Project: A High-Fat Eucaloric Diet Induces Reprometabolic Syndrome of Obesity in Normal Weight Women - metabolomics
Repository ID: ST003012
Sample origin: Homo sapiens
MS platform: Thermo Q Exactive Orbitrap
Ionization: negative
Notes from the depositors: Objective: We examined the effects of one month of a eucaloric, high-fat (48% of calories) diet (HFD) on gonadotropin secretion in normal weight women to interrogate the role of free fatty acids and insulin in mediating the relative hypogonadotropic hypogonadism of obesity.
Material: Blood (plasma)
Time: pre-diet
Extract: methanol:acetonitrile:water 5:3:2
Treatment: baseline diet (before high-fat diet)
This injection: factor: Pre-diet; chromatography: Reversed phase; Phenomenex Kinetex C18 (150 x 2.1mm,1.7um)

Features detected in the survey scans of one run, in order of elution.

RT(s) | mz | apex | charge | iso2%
3 | 115.002 | 1.3e4 | - | -
7 | 172.965 | 1.2e4 | - | -
10 | 115.002 | 2.1e4 | - | -
10 | 172.964 | 1.4e4 | - | -
10 | 131.035 | 1.4e4 | - | -
10 | 189.077 | 1.2e4 | - | -
13 | 115.002 | 1.7e4 | - | -
13 | 172.949 | 1.5e4 | - | -
13 | 172.965 | 1.4e4 | - | -
13 | 131.035 | 1.4e4 | - | -
13 | 151.014 | 1.1e4 | - | -
14 | 118.926 | 1.4e5 | - | -
14 | 360.879 | 1.2e4 | - | -
14 | 116.923 | 3.0e4 | - | -
14 | 94.982 | 2.2e4 | - | -
15 | 115.002 | 1.4e4 | - | -
18 | 115.002 | 1.4e4 | - | -
18 | 153.066 | 1.2e4 | - | -
20 | 292.946 | 1.2e4 | - | -
21 | 94.977 | 2.0e4 | - | -
22 | 145.051 | 1.7e4 | - | -
22 | 83.026 | 1.4e4 | - | -
23 | 138.018 | 1.1e4 | - | -
23 | 118.926 | 1.2e5 | - | -
23 | 116.923 | 3.0e4 | - | -
23 | 115.002 | 1.6e4 | - | -
25 | 172.965 | 1.3e4 | - | -
26 | 131.035 | 1.2e4 | - | -
28 | 465.971 | 2.2e5 | - | -
28 | 464.973 | 8.6e4 | - | -
28 | 354.994 | 3.8e5 | - | -
28 | 696.511 | 3.5e5 | - | -
28 | 259.014 | 3.0e5 | - | -
28 | 522.007 | 2.6e5 | 2 | -
28 | 368.985 | 2.3e5 | - | -
28 | 445.968 | 2.1e5 | - | -
28 | 317.991 | 2.1e5 | - | -
28 | 161.960 | 1.7e5 | - | -
28 | 87.001 | 1.6e5 | - | -
28 | 230.982 | 1.5e5 | - | -
28 | 345.985 | 1.5e5 | - | -
28 | 188.947 | 1.4e5 | - | -
28 | 420.010 | 1.4e5 | - | -
28 | 363.996 | 9.7e4 | - | -
28 | 144.957 | 8.5e4 | - | -
28 | 370.980 | 7.8e4 | - | -
28 | 244.998 | 7.8e4 | - | -
28 | 243.990 | 7.1e4 | - | -
28 | 206.958 | 6.2e4 | - | -
28 | 203.971 | 5.6e4 | - | -
29 | 692.016 | 3.8e5 | - | -
29 | 299.008 | 3.2e5 | - | -
29 | 687.027 | 2.7e5 | 2 | -
29 | 290.005 | 1.5e5 | - | -
29 | 257.008 | 1.3e5 | - | -
29 | 510.523 | 1.3e5 | 2 | -
29 | 521.008 | 1.3e5 | - | -
29 | 313.065 | 1.1e5 | - | -
29 | 86.751 | 1.1e5 | - | -
29 | 191.004 | 8.7e4 | - | -
29 | 689.021 | 6.7e4 | - | -
29 | 226.987 | 6.3e4 | - | -
29 | 255.018 | 5.9e4 | - | -
29 | 87.250 | 4.4e4 | - | -
29 | 379.991 | 3.9e4 | - | -
29 | 512.022 | 2.9e5 | - | -
29 | 674.042 | 1.5e5 | - | -
29 | 229.984 | 1.3e5 | - | -
29 | 686.028 | 9.6e4 | - | -
29 | 215.023 | 5.2e4 | - | -
29 | 84.945 | 3.8e4 | - | -
29 | 339.014 | 2.5e5 | 2 | -
29 | 677.541 | 1.7e5 | - | -
29 | 336.518 | 9.0e4 | - | -
29 | 682.036 | 8.1e4 | - | -
30 | 678.540 | 1.9e5 | - | -
30 | 217.003 | 1.4e5 | - | -
30 | 842.560 | 5.4e4 | - | -
30 | 273.073 | 2.7e5 | - | -
30 | 256.001 | 1.8e5 | - | -
30 | 504.536 | 1.6e5 | - | -
30 | 269.009 | 1.5e5 | - | -
30 | 214.025 | 1.4e5 | - | -
30 | 188.971 | 1.1e5 | - | -
30 | 240.043 | 1.0e5 | - | -
30 | 192.503 | 8.6e4 | - | -
30 | 444.970 | 3.7e5 | - | -
30 | 299.020 | 3.1e5 | - | -
30 | 171.000 | 2.8e5 | - | -
30 | 212.959 | 2.5e5 | - | -
30 | 951.157 | 2.5e5 | - | -
30 | 100.039 | 2.4e5 | - | -
30 | 659.570 | 2.3e5 | - | -
30 | 130.032 | 2.3e5 | - | -
30 | 177.992 | 2.3e5 | - | -
30 | 271.025 | 2.2e5 | - | -
30 | 202.987 | 2.1e5 | - | -
30 | 211.987 | 2.0e5 | - | -
30 | 101.047 | 1.9e5 | - | -
30 | 82.258 | 1.9e5 | - | -
30 | 283.025 | 1.9e5 | - | -
30 | 140.002 | 1.8e5 | - | -
30 | 446.966 | 1.8e5 | - | -
30 | 97.958 | 1.7e5 | - | -
30 | 228.990 | 1.7e5 | - | -
30 | 186.979 | 1.6e5 | - | -
30 | 254.994 | 1.5e5 | - | -
30 | 97.967 | 1.5e5 | - | -
30 | 834.074 | 1.5e5 | - | -
30 | 163.003 | 1.4e5 | - | -
30 | 328.023 | 1.4e5 | - | -
30 | 259.019 | 1.4e5 | - | -
30 | 304.010 | 1.3e5 | - | -
30 | 462.068 | 1.3e5 | - | -
30 | 183.992 | 1.2e5 | - | -
30 | 263.010 | 1.1e5 | - | -
30 | 257.022 | 1.1e5 | - | -
30 | 286.982 | 1.0e5 | - | -
30 | 311.021 | 1.0e5 | - | -
30 | 254.982 | 1.0e5 | - | -
30 | 143.959 | 9.4e4 | - | -
30 | 141.981 | 8.6e4 | - | -
30 | 322.007 | 7.9e4 | - | -
30 | 150.066 | 7.1e4 | - | -
30 | 69.014 | 6.6e4 | - | -
30 | 412.983 | 6.3e4 | - | -
30 | 305.999 | 6.1e4 | - | -
30 | 272.065 | 3.1e5 | - | -
30 | 231.062 | 2.7e5 | - | -
30 | 169.977 | 1.6e5 | - | -
30 | 361.020 | 1.5e5 | - | -
30 | 73.231 | 1.5e5 | - | -
30 | 337.021 | 1.1e5 | - | -
30 | 391.009 | 1.1e5 | - | -
30 | 244.001 | 7.8e4 | - | -
31 | 158.045 | 3.9e5 | - | -
31 | 176.001 | 3.8e5 | - | -
31 | 116.034 | 3.7e5 | - | -
31 | 202.095 | 3.5e5 | - | -
31 | 88.039 | 3.3e5 | - | -
31 | 402.954 | 3.1e5 | - | -
31 | 330.095 | 3.1e5 | - | -
31 | 356.993 | 3.0e5 | - | -
31 | 72.771 | 2.8e5 | - | -
31 | 672.063 | 2.6e5 | - | -
31 | 757.041 | 2.1e5 | - | -
31 | 583.175 | 1.9e5 | - | -
31 | 176.992 | 1.9e5 | - | -
31 | 345.025 | 1.7e5 | - | -
31 | 323.001 | 1.4e5 | - | -
31 | 352.016 | 1.4e5 | - | -
31 | 316.993 | 1.3e5 | - | -
31 | 305.063 | 1.3e5 | - | -
31 | 375.036 | 1.2e5 | - | -
31 | 775.014 | 1.1e5 | - | -
31 | 649.046 | 1.1e5 | - | -
31 | 180.498 | 1.0e5 | - | -
31 | 340.022 | 9.9e4 | - | -
31 | 365.992 | 9.7e4 | - | -
31 | 404.951 | 9.7e4 | - | -
31 | 125.986 | 8.6e4 | - | -
31 | 247.057 | 7.8e4 | - | -
31 | 108.036 | 7.6e4 | - | -
31 | 353.996 | 3.8e5 | - | -
31 | 643.091 | 3.7e5 | 1 | -
31 | 674.033 | 3.4e5 | - | -
31 | 173.056 | 3.3e5 | - | -
31 | 102.018 | 2.5e5 | - | -
31 | 207.014 | 2.3e5 | - | -
31 | 680.040 | 2.2e5 | - | -
31 | 486.061 | 2.1e5 | - | -
31 | 495.050 | 2.1e5 | 2 | -
31 | 681.034 | 1.7e5 | - | -
31 | 663.062 | 1.5e5 | - | -
31 | 229.083 | 1.4e5 | - | -
31 | 206.860 | 1.4e5 | - | -
31 | 98.963 | 1.4e5 | - | -
31 | 674.061 | 1.2e5 | - | -
31 | 229.047 | 1.2e5 | - | -
31 | 149.011 | 1.1e5 | - | -
31 | 563.116 | 1.1e5 | - | -
31 | 154.898 | 8.9e4 | - | -
31 | 184.985 | 8.7e4 | - | -
31 | 496.046 | 1.4e5 | - | -
31 | 194.936 | 1.3e5 | - | -
31 | 545.106 | 1.2e5 | - | -
31 | 208.857 | 1.2e5 | - | -
31 | 163.024 | 9.7e4 | - | -
31 | 430.989 | 8.2e4 | - | -
31 | 150.030 | 6.3e4 | - | -
32 | 378.019 | 3.6e5 | - | -
32 | 170.832 | 3.5e5 | - | -
32 | 168.835 | 2.5e5 | - | -
32 | 444.982 | 2.5e5 | - | -
32 | 411.031 | 1.6e5 | - | -
32 | 172.027 | 1.2e5 | - | -
32 | 149.008 | 9.4e4 | - | -
32 | 357.995 | 8.2e4 | - | -
32 | 172.829 | 2.0e5 | - | -
32 | 675.037 | 1.2e5 | - | -
